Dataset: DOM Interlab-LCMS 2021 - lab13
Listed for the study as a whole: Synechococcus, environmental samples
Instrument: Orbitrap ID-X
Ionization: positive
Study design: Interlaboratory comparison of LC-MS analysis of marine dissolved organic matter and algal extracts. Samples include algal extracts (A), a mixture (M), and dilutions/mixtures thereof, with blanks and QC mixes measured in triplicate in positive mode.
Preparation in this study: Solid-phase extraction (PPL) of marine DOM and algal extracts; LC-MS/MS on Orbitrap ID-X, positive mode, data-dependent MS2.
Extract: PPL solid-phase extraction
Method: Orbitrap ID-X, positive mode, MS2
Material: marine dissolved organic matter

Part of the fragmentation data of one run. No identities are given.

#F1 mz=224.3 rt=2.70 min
93.2 : 2418 | 98.1 : 951 | 114.1 : 10000 | 121.2 : 1037 | 132.1 : 1552 | 142.1 : 5894 | 160.1 : 2343 | 165.2 : 1759 | 224.4 : 4868 | 224.4 : 2695

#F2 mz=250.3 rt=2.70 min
105.1 : 2646 | 204.3 : 3315 | 232.3 : 8218 | 232.3 : 848 | 250.3 : 2478 | 250.4 : 1810 | 250.4 : 6748 | 250.4 : 10000 | 250.4 : 5342 | 250.4 : 836

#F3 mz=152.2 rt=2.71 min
82.1 : 143 | 97.1 : 191 | 108.6 : 226 | 109.2 : 298 | 110.2 : 1666 | 111.2 : 139 | 124.2 : 763 | 137.2 : 352 | 152.2 : 10000 | 152.3 : 1912

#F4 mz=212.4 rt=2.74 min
84.2 : 1617 | 152.2 : 1035 | 154.2 : 1246 | 171.2 : 1045 | 173.5 : 4473 | 194.3 : 1121 | 212.3 : 1234 | 212.3 : 3289 | 212.3 : 1309 | 212.4 : 10000

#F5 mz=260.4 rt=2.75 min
96.2 : 1520 | 149.2 : 546 | 186.3 : 209 | 229.3 : 321 | 242.4 : 195 | 243.4 : 274 | 260.4 : 1403 | 260.4 : 208 | 260.4 : 10000 | 260.4 : 186

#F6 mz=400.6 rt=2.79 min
85.1 : 1879 | 111.2 : 2186 | 127.2 : 1764 | 155.2 : 10000 | 169.2 : 3682 | 173.2 : 3823 | 173.5 : 2015 | 187.2 : 1713 | 365.5 : 1857 | 400.6 : 2411

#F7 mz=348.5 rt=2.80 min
173.5 : 1940 | 207.3 : 2476 | 224.3 : 1326 | 284.4 : 1943 | 316.5 : 10000 | 317.5 : 1272 | 331.5 : 1427 | 348.5 : 3110 | 348.5 : 8965 | 348.6 : 2747

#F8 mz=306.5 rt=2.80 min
110.2 : 239 | 137.2 : 1830 | 171.3 : 370 | 247.4 : 237 | 265.4 : 297 | 275.4 : 235 | 289.4 : 773 | 306.4 : 2100 | 306.5 : 10000 | 306.5 : 3025

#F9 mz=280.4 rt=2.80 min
173.5 : 931 | 174.3 : 1149 | 202.3 : 1835 | 220.3 : 1290 | 248.3 : 2449 | 262.4 : 3420 | 280.4 : 3308 | 280.4 : 6489 | 280.4 : 5396 | 280.5 : 10000

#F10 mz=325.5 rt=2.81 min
93.1 : 1827 | 243.2 : 1488 | 279.4 : 1688 | 284.6 : 1571 | 289.4 : 1576 | 307.4 : 3572 | 308.4 : 1503 | 325.5 : 10000 | 325.5 : 7959 | 325.5 : 3096

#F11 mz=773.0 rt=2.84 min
173.5 : 1764 | 173.5 : 10000 | 225.3 : 1644 | 239.3 : 5566 | 240.3 : 994 | 261.9 : 895 | 295.4 : 1351 | 299.4 : 2279 | 369.5 : 920 | 435.1 : 997

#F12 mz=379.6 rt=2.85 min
71.2 : 663 | 105.1 : 495 | 173.5 : 514 | 204.3 : 398 | 232.3 : 8330 | 233.3 : 1230 | 250.3 : 10000 | 251.3 : 1573 | 379.5 : 1152 | 379.6 : 847

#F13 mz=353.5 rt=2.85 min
173.5 : 883 | 290.4 : 1180 | 321.4 : 804 | 335.5 : 2915 | 335.5 : 751 | 336.4 : 2118 | 353.4 : 1171 | 353.5 : 6577 | 353.5 : 10000 | 353.6 : 2705

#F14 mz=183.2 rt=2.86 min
57.0 : 1472 | 73.0 : 2190 | 91.0 : 1310 | 114.1 : 10000 | 119.1 : 1011 | 123.2 : 955 | 132.1 : 6025 | 142.1 : 1281 | 160.1 : 2159 | 183.3 : 1289

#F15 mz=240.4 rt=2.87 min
89.1 : 10000 | 90.2 : 7134 | 133.2 : 2358 | 134.2 : 3074 | 173.5 : 478 | 180.3 : 503 | 222.3 : 999 | 240.4 : 1488 | 240.4 : 1444 | 240.4 : 827

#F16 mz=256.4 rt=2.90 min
89.1 : 10000 | 133.2 : 5898 | 151.2 : 571 | 177.3 : 925 | 195.3 : 513 | 239.4 : 8164 | 256.4 : 725 | 256.4 : 976 | 256.4 : 430 | 256.5 : 853

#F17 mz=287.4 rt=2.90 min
61.1 : 1334 | 75.1 : 6250 | 103.1 : 661 | 161.3 : 724 | 173.5 : 743 | 179.3 : 874 | 243.4 : 626 | 287.4 : 853 | 287.4 : 10000 | 287.5 : 1426

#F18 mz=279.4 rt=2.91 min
149.2 : 2529 | 163.2 : 1326 | 201.2 : 1088 | 219.3 : 3457 | 229.3 : 610 | 261.4 : 731 | 279.4 : 10000 | 279.4 : 3828 | 279.4 : 750 | 279.5 : 504

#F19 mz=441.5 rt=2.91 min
223.3 : 266 | 226.3 : 249 | 283.4 : 3940 | 284.4 : 483 | 285.4 : 2008 | 286.4 : 261 | 299.4 : 341 | 313.4 : 603 | 314.5 : 260 | 441.5 : 10000

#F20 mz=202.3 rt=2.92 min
79.1 : 1752 | 85.1 : 2959 | 93.2 : 1727 | 107.2 : 2289 | 121.2 : 8677 | 139.2 : 1604 | 149.2 : 8779 | 167.2 : 2600 | 185.3 : 10000 | 202.3 : 4238

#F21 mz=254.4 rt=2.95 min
87.1 : 410 | 164.3 : 539 | 173.5 : 1010 | 194.3 : 370 | 198.3 : 1929 | 236.3 : 324 | 236.4 : 531 | 254.4 : 607 | 254.4 : 1903 | 254.4 : 10000

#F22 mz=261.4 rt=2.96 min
84.1 : 645 | 86.2 : 1674 | 96.2 : 326 | 132.2 : 908 | 173.5 : 533 | 215.3 : 565 | 243.4 : 1489 | 244.4 : 295 | 261.4 : 10000 | 261.4 : 1346

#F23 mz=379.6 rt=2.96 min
71.2 : 659 | 105.1 : 654 | 204.3 : 432 | 232.3 : 9077 | 233.3 : 1187 | 250.3 : 10000 | 251.3 : 1796 | 361.5 : 349 | 379.5 : 1371 | 379.6 : 913

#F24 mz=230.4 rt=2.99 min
67.1 : 1084 | 84.1 : 1245 | 93.2 : 1543 | 173.5 : 3118 | 195.3 : 1266 | 230.3 : 1128 | 230.3 : 3953 | 230.4 : 2056 | 230.4 : 10000 | 230.4 : 2595

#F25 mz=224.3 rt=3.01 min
73.0 : 1338 | 93.2 : 3191 | 114.1 : 10000 | 121.2 : 1538 | 132.1 : 6089 | 142.1 : 3643 | 160.1 : 5864 | 165.2 : 2444 | 224.4 : 6650 | 224.4 : 3977

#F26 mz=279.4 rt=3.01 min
149.2 : 2842 | 163.2 : 1748 | 201.2 : 1022 | 219.3 : 3679 | 229.3 : 832 | 247.4 : 610 | 261.4 : 952 | 279.4 : 10000 | 279.4 : 4719 | 279.4 : 878

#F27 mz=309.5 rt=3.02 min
59.1 : 5439 | 117.2 : 1021 | 127.2 : 1088 | 206.3 : 1641 | 277.4 : 867 | 291.4 : 2230 | 292.4 : 943 | 309.4 : 1421 | 309.5 : 10000 | 309.5 : 3723

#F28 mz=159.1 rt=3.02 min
57.0 : 4062 | 73.0 : 2607 | 91.0 : 1737 | 100.2 : 1220 | 114.1 : 10000 | 115.2 : 675 | 116.1 : 879 | 132.1 : 6162 | 142.1 : 879 | 150.1 : 696

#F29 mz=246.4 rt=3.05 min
110.2 : 1714 | 124.2 : 645 | 125.2 : 10000 | 126.2 : 1339 | 142.2 : 3936 | 152.2 : 1754 | 173.5 : 792 | 184.3 : 4106 | 246.4 : 803 | 246.4 : 4705

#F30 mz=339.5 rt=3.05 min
173.5 : 751 | 209.3 : 1041 | 226.3 : 6470 | 249.4 : 645 | 267.4 : 1292 | 277.4 : 1296 | 322.4 : 534 | 339.5 : 716 | 339.5 : 10000 | 339.5 : 1708

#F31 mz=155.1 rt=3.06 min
73.0 : 8550 | 73.1 : 5098 | 81.2 : 1489 | 91.0 : 6357 | 95.1 : 1862 | 114.1 : 10000 | 114.2 : 2976 | 132.1 : 2345 | 155.2 : 4402 | 155.3 : 7568

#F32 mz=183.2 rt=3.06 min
57.0 : 1429 | 73.0 : 2013 | 91.0 : 1160 | 95.2 : 835 | 114.1 : 10000 | 119.1 : 919 | 123.2 : 2040 | 132.1 : 5171 | 142.1 : 1130 | 160.1 : 2041

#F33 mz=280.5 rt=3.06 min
138.3 : 524 | 164.3 : 552 | 188.3 : 261 | 220.4 : 275 | 262.4 : 421 | 280.4 : 1074 | 280.4 : 823 | 280.4 : 541 | 280.4 : 2325 | 280.5 : 10000

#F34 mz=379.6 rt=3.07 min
71.2 : 655 | 105.1 : 482 | 232.3 : 7759 | 233.3 : 1283 | 250.3 : 10000 | 251.3 : 1827 | 361.5 : 320 | 379.5 : 311 | 379.5 : 1010 | 379.6 : 991

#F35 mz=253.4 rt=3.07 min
59.1 : 1333 | 87.1 : 3506 | 89.1 : 7197 | 103.1 : 10000 | 121.2 : 1572 | 131.2 : 1592 | 133.2 : 3999 | 207.3 : 1444 | 253.4 : 1237 | 253.4 : 1675

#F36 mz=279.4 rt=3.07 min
57.1 : 620 | 149.2 : 3411 | 163.2 : 1603 | 201.2 : 1136 | 217.3 : 864 | 219.3 : 3254 | 261.4 : 2683 | 279.4 : 10000 | 279.4 : 9614 | 279.4 : 1318

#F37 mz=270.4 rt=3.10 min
87.1 : 3357 | 89.1 : 6250 | 103.1 : 10000 | 121.2 : 2544 | 131.2 : 2898 | 133.2 : 5249 | 207.3 : 4138 | 253.4 : 4431 | 270.4 : 2925 | 270.4 : 5581

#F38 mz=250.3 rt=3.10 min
105.1 : 3013 | 173.5 : 1204 | 203.3 : 1255 | 204.3 : 4036 | 232.3 : 9971 | 232.4 : 1064 | 250.3 : 3391 | 250.4 : 3252 | 250.4 : 10000 | 250.4 : 7734

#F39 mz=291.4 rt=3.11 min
105.1 : 963 | 166.3 : 1555 | 204.3 : 958 | 232.3 : 5171 | 250.3 : 1810 | 251.3 : 1270 | 273.4 : 1212 | 291.4 : 687 | 291.4 : 10000 | 291.5 : 5088

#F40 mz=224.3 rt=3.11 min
93.2 : 2905 | 98.1 : 930 | 114.1 : 10000 | 121.2 : 1230 | 132.1 : 1719 | 142.1 : 5200 | 160.1 : 2047 | 165.2 : 2152 | 224.4 : 5303 | 224.4 : 3638

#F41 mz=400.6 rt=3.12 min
83.1 : 2174 | 85.1 : 2100 | 111.2 : 2296 | 113.1 : 2128 | 155.2 : 10000 | 169.2 : 2893 | 173.2 : 5596 | 319.4 : 1761 | 365.4 : 2505 | 365.5 : 2253

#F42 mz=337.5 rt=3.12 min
173.5 : 822 | 173.5 : 1676 | 305.4 : 1281 | 319.4 : 3430 | 320.4 : 1660 | 320.4 : 760 | 337.4 : 1165 | 337.5 : 10000 | 337.5 : 7319 | 337.6 : 3884

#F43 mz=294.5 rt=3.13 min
81.2 : 6499 | 85.1 : 3806 | 85.1 : 5059 | 110.2 : 3574 | 124.2 : 3538 | 127.2 : 6040 | 161.3 : 3323 | 278.4 : 5107 | 278.5 : 3452 | 279.4 : 10000

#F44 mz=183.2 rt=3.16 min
57.0 : 1318 | 73.0 : 2163 | 91.0 : 1089 | 95.2 : 703 | 114.1 : 10000 | 119.1 : 1131 | 123.2 : 1735 | 132.1 : 6323 | 142.1 : 1137 | 160.1 : 2235

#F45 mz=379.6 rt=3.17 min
71.2 : 553 | 105.1 : 615 | 188.3 : 343 | 232.3 : 8188 | 233.3 : 1161 | 250.3 : 10000 | 251.3 : 1759 | 379.5 : 1188 | 379.6 : 1085

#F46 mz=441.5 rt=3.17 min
173.5 : 2390 | 283.4 : 1328 | 284.4 : 10000 | 286.4 : 4543 | 314.5 : 1669 | 361.5 : 1256 | 379.5 : 1292 | 407.5 : 1917 | 407.5 : 1249 | 425.5 : 1769

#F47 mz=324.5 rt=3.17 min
75.1 : 2856 | 93.1 : 5962 | 173.5 : 3630 | 181.2 : 5073 | 241.3 : 3394 | 259.3 : 4163 | 262.4 : 2874 | 293.4 : 3123 | 307.4 : 10000 | 308.4 : 4988

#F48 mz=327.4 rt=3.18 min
95.1 : 815 | 99.1 : 4634 | 152.2 : 855 | 153.2 : 1218 | 233.3 : 1439 | 251.3 : 853 | 309.5 : 1147 | 327.4 : 10000 | 327.5 : 4070 | 327.5 : 3081

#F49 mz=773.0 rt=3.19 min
167.2 : 876 | 173.5 : 10000 | 188.7 : 850 | 225.3 : 2073 | 239.3 : 5938 | 240.3 : 1003 | 247.1 : 1083 | 299.4 : 1866 | 369.5 : 1115 | 538.8 : 840

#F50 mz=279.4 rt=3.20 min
95.2 : 3225 | 109.2 : 2642 | 120.2 : 2759 | 124.2 : 3210 | 173.5 : 5928 | 194.3 : 2898 | 219.4 : 2676 | 249.4 : 2952 | 263.4 : 10000 | 264.4 : 3291

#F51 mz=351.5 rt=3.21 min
160.3 : 1025 | 173.5 : 988 | 173.5 : 954 | 301.4 : 1215 | 319.4 : 846 | 333.5 : 2167 | 351.5 : 2194 | 351.5 : 10000 | 351.5 : 5508 | 351.6 : 832

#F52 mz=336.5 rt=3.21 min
89.1 : 760 | 151.2 : 514 | 263.4 : 611 | 277.4 : 637 | 291.4 : 541 | 305.4 : 688 | 319.4 : 1443 | 336.5 : 1879 | 336.5 : 10000 | 336.5 : 7461

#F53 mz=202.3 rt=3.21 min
79.1 : 1049 | 85.1 : 2039 | 93.2 : 992 | 107.2 : 1509 | 121.2 : 4983 | 139.2 : 982 | 149.2 : 5225 | 167.2 : 1477 | 185.3 : 10000 | 202.3 : 1185

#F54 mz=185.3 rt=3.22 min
55.1 : 2822 | 79.1 : 4336 | 85.0 : 2048 | 85.1 : 5396 | 93.2 : 3926 | 107.2 : 4456 | 121.2 : 10000 | 139.2 : 1755 | 149.2 : 5850 | 185.3 : 2092

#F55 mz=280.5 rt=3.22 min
138.3 : 508 | 196.3 : 487 | 220.3 : 344 | 263.4 : 340 | 280.4 : 964 | 280.4 : 632 | 280.4 : 512 | 280.4 : 2300 | 280.5 : 10000 | 280.5 : 468

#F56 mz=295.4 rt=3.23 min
120.2 : 2290 | 166.3 : 2026 | 214.2 : 2281 | 231.3 : 1722 | 249.4 : 1522 | 277.4 : 5088 | 278.4 : 1771 | 295.4 : 8823 | 295.5 : 10000 | 295.5 : 2013

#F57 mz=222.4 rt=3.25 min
58.1 : 2893 | 91.1 : 6538 | 105.2 : 4346 | 119.2 : 1223 | 162.3 : 1311 | 173.5 : 1519 | 190.3 : 1538 | 222.3 : 8398 | 222.4 : 10000 | 222.4 : 3638

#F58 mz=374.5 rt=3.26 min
112.2 : 1809 | 172.3 : 1797 | 173.5 : 3752 | 293.4 : 2065 | 321.4 : 2169 | 339.4 : 3047 | 357.5 : 1650 | 374.5 : 3999 | 374.6 : 10000 | 374.6 : 2068

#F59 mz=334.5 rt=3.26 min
111.2 : 1000 | 114.2 : 1116 | 206.3 : 1043 | 316.5 : 1240 | 317.4 : 1078 | 317.5 : 1843 | 334.5 : 2021 | 334.5 : 1372 | 334.5 : 8755 | 334.5 : 10000

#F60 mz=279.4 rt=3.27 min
149.2 : 2284 | 201.2 : 1108 | 202.3 : 1161 | 219.3 : 3076 | 247.4 : 866 | 261.4 : 2107 | 262.4 : 1447 | 279.4 : 10000 | 279.4 : 4871 | 279.4 : 963

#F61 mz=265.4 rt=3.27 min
173.5 : 630 | 221.3 : 2512 | 229.3 : 4185 | 233.3 : 533 | 247.4 : 4734 | 247.4 : 1382 | 248.4 : 523 | 265.4 : 6123 | 265.4 : 10000 | 265.5 : 1000

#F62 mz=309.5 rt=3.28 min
59.1 : 4426 | 173.5 : 1052 | 249.4 : 1121 | 263.4 : 947 | 277.4 : 1057 | 291.4 : 2546 | 292.4 : 1290 | 309.4 : 898 | 309.5 : 10000 | 309.5 : 3691

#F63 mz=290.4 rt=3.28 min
84.1 : 640 | 96.1 : 911 | 98.2 : 644 | 126.2 : 1957 | 138.2 : 10000 | 144.2 : 2148 | 168.2 : 1401 | 186.3 : 1357 | 290.4 : 5479 | 290.5 : 5132

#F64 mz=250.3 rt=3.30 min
105.1 : 3105 | 204.3 : 3635 | 232.3 : 10000 | 232.4 : 1154 | 250.3 : 2771 | 250.4 : 3047 | 250.4 : 1362 | 250.4 : 8237 | 250.4 : 1354 | 250.4 : 6914

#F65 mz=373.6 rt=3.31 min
173.5 : 1121 | 285.4 : 3630 | 293.4 : 602 | 339.4 : 1151 | 357.5 : 558 | 358.5 : 1245 | 373.5 : 623 | 373.5 : 556 | 373.5 : 609 | 373.6 : 10000

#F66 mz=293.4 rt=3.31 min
205.3 : 546 | 231.4 : 553 | 247.4 : 721 | 275.4 : 815 | 275.4 : 1910 | 276.4 : 532 | 276.4 : 629 | 293.4 : 1954 | 293.4 : 10000 | 293.5 : 2180

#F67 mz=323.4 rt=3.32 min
173.5 : 415 | 255.3 : 797 | 273.4 : 1219 | 287.4 : 3579 | 291.4 : 559 | 305.4 : 2695 | 305.5 : 447 | 323.4 : 10000 | 323.5 : 3159 | 323.5 : 1049

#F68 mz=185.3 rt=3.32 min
55.1 : 2837 | 79.1 : 5112 | 85.0 : 2406 | 85.1 : 5244 | 93.2 : 4465 | 107.2 : 4336 | 121.2 : 10000 | 125.2 : 1982 | 149.2 : 5835 | 185.3 : 2228

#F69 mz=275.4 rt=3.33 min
57.1 : 1257 | 71.2 : 1091 | 172.2 : 3513 | 173.5 : 1201 | 229.4 : 1063 | 257.4 : 2642 | 257.4 : 1254 | 275.4 : 1577 | 275.4 : 10000 | 275.4 : 2578

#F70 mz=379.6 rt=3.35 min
71.2 : 600 | 105.1 : 525 | 173.5 : 394 | 232.3 : 7998 | 233.3 : 1188 | 250.3 : 10000 | 251.3 : 1486 | 379.5 : 1630 | 379.6 : 1208 | 379.6 : 516

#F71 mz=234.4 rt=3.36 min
110.2 : 1934 | 114.2 : 698 | 128.2 : 1180 | 152.2 : 914 | 174.3 : 1914 | 175.3 : 1136 | 202.3 : 1364 | 202.3 : 1410 | 234.3 : 780 | 234.4 : 10000

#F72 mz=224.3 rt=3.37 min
79.1 : 1224 | 93.2 : 3782 | 114.1 : 10000 | 121.2 : 1730 | 132.1 : 1613 | 142.1 : 5967 | 160.1 : 2330 | 165.2 : 2708 | 224.4 : 6997 | 224.4 : 3716

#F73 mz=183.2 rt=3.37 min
57.0 : 1189 | 73.0 : 1962 | 91.0 : 970 | 114.1 : 10000 | 119.1 : 1024 | 123.2 : 1259 | 132.1 : 5986 | 142.1 : 1118 | 155.1 : 751 | 160.1 : 2488

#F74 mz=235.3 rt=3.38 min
130.2 : 2642 | 132.2 : 1975 | 157.2 : 1866 | 158.2 : 6431 | 175.3 : 10000 | 217.3 : 1122 | 218.3 : 640 | 235.3 : 3765 | 235.4 : 475 | 235.4 : 1613

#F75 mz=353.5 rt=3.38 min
167.2 : 747 | 184.3 : 854 | 212.3 : 1247 | 307.5 : 640 | 325.5 : 3262 | 326.5 : 497 | 335.5 : 537 | 336.4 : 523 | 353.5 : 987 | 353.5 : 10000

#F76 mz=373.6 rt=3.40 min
173.5 : 660 | 285.4 : 4229 | 311.4 : 478 | 321.4 : 576 | 339.4 : 1008 | 357.5 : 535 | 358.5 : 1267 | 373.5 : 634 | 373.5 : 548 | 373.6 : 10000

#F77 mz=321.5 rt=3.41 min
173.5 : 463 | 173.5 : 512 | 259.4 : 913 | 289.4 : 635 | 303.4 : 408 | 303.4 : 1721 | 303.5 : 397 | 321.4 : 1285 | 321.5 : 10000 | 321.5 : 3306

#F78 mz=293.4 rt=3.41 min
167.2 : 892 | 205.3 : 646 | 231.4 : 773 | 247.4 : 674 | 257.4 : 597 | 275.4 : 587 | 275.4 : 2151 | 293.4 : 1987 | 293.4 : 10000 | 293.5 : 2030

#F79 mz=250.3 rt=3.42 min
95.1 : 1598 | 105.1 : 2781 | 204.3 : 4492 | 215.3 : 1862 | 232.3 : 10000 | 232.4 : 1207 | 250.3 : 3101 | 250.4 : 2998 | 250.4 : 9194 | 250.4 : 9165

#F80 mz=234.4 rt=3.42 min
110.2 : 1542 | 128.2 : 923 | 152.2 : 791 | 158.2 : 870 | 174.3 : 1669 | 175.3 : 1443 | 202.3 : 1134 | 202.3 : 1115 | 234.3 : 724 | 234.4 : 10000

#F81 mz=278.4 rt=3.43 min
128.2 : 653 | 149.2 : 629 | 151.2 : 1125 | 166.3 : 2478 | 218.3 : 624 | 219.3 : 1833 | 228.3 : 919 | 278.4 : 10000 | 278.5 : 7090 | 278.5 : 3557

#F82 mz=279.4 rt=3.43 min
57.1 : 337 | 149.2 : 2756 | 201.2 : 1179 | 219.3 : 3655 | 247.4 : 386 | 261.4 : 972 | 279.4 : 10000 | 279.4 : 3623 | 279.4 : 1233 | 279.5 : 468

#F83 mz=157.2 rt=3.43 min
69.1 : 912 | 79.1 : 5449 | 91.1 : 1102 | 93.2 : 9990 | 95.1 : 1254 | 97.2 : 10000 | 111.2 : 4697 | 121.2 : 3157 | 139.2 : 9297 | 157.2 : 925

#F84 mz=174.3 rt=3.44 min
69.1 : 370 | 79.1 : 2089 | 93.2 : 5488 | 95.2 : 339 | 97.2 : 4541 | 111.2 : 3499 | 114.2 : 417 | 121.2 : 1528 | 139.2 : 10000 | 157.2 : 6909

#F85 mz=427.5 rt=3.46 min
71.2 : 875 | 85.2 : 847 | 101.2 : 741 | 111.2 : 833 | 129.2 : 958 | 147.2 : 718 | 269.4 : 4141 | 271.4 : 1853 | 299.4 : 731 | 427.5 : 10000

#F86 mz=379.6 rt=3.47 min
71.2 : 736 | 105.1 : 444 | 204.3 : 441 | 232.3 : 8633 | 233.3 : 1113 | 250.3 : 10000 | 251.3 : 1677 | 379.5 : 1355 | 379.6 : 1116 | 379.6 : 795

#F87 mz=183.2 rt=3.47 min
57.0 : 1223 | 73.0 : 2350 | 91.0 : 1037 | 114.1 : 10000 | 119.1 : 967 | 123.2 : 1202 | 132.1 : 5996 | 137.2 : 797 | 142.1 : 1071 | 160.1 : 1887

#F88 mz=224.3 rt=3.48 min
93.2 : 5034 | 114.1 : 10000 | 121.2 : 2076 | 132.1 : 5391 | 142.1 : 3528 | 160.1 : 5854 | 165.2 : 3655 | 224.3 : 1375 | 224.4 : 8950 | 224.4 : 5498

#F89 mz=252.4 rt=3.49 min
165.3 : 382 | 173.5 : 444 | 220.3 : 308 | 234.3 : 1266 | 234.4 : 405 | 252.3 : 684 | 252.4 : 1719 | 252.4 : 399 | 252.4 : 10000 | 252.4 : 1466

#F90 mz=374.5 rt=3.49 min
213.4 : 995 | 286.4 : 986 | 293.4 : 1292 | 311.4 : 1208 | 321.4 : 2161 | 339.4 : 950 | 339.4 : 3308 | 357.5 : 1116 | 374.5 : 3418 | 374.6 : 10000

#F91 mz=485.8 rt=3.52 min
102.2 : 5430 | 173.5 : 2318 | 302.5 : 1226 | 387.5 : 770 | 405.5 : 840 | 433.5 : 738 | 451.6 : 1188 | 469.6 : 742 | 485.7 : 826 | 485.8 : 10000

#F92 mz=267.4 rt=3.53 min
124.2 : 907 | 196.3 : 787 | 203.3 : 1613 | 207.3 : 1376 | 221.3 : 1069 | 231.3 : 3320 | 249.4 : 4673 | 267.4 : 1200 | 267.4 : 10000 | 267.4 : 2566

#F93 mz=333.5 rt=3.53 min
83.1 : 983 | 86.1 : 1523 | 111.2 : 1072 | 125.2 : 1405 | 202.3 : 1299 | 283.4 : 1360 | 301.4 : 1497 | 315.4 : 4001 | 333.5 : 10000 | 333.5 : 1737

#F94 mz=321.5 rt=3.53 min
229.3 : 1445 | 261.4 : 537 | 289.4 : 1399 | 303.4 : 610 | 303.4 : 3201 | 304.4 : 448 | 321.4 : 806 | 321.5 : 10000 | 321.5 : 3098 | 321.5 : 482

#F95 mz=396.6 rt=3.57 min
98.2 : 1382 | 126.2 : 3193 | 140.2 : 2971 | 141.2 : 1902 | 158.2 : 2627 | 182.3 : 5493 | 200.3 : 10000 | 218.3 : 6782 | 396.6 : 1494 | 396.6 : 2708

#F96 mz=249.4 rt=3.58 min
188.3 : 933 | 203.3 : 1143 | 216.3 : 1697 | 231.3 : 10000 | 249.4 : 4661

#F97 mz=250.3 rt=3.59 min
105.1 : 1619 | 204.3 : 1570 | 217.3 : 1331 | 232.3 : 4712 | 232.3 : 10000 | 250.3 : 1385 | 250.4 : 1370 | 250.4 : 4089 | 250.4 : 6157 | 250.4 : 6255

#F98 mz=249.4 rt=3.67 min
188.3 : 939 | 203.3 : 1140 | 216.3 : 1674 | 231.3 : 10000 | 249.4 : 4434

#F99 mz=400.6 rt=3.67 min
97.1 : 3975 | 99.1 : 4333 | 111.2 : 4268 | 127.2 : 9946 | 155.2 : 10000 | 169.2 : 2732 | 187.2 : 7915 | 269.3 : 2681 | 365.4 : 2893 | 365.5 : 3123

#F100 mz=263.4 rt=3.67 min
70.1 : 890 | 144.2 : 656 | 158.3 : 1539 | 174.3 : 623 | 213.3 : 2671 | 216.3 : 1378 | 231.3 : 2272 | 245.4 : 1906 | 263.4 : 643 | 263.4 : 10000
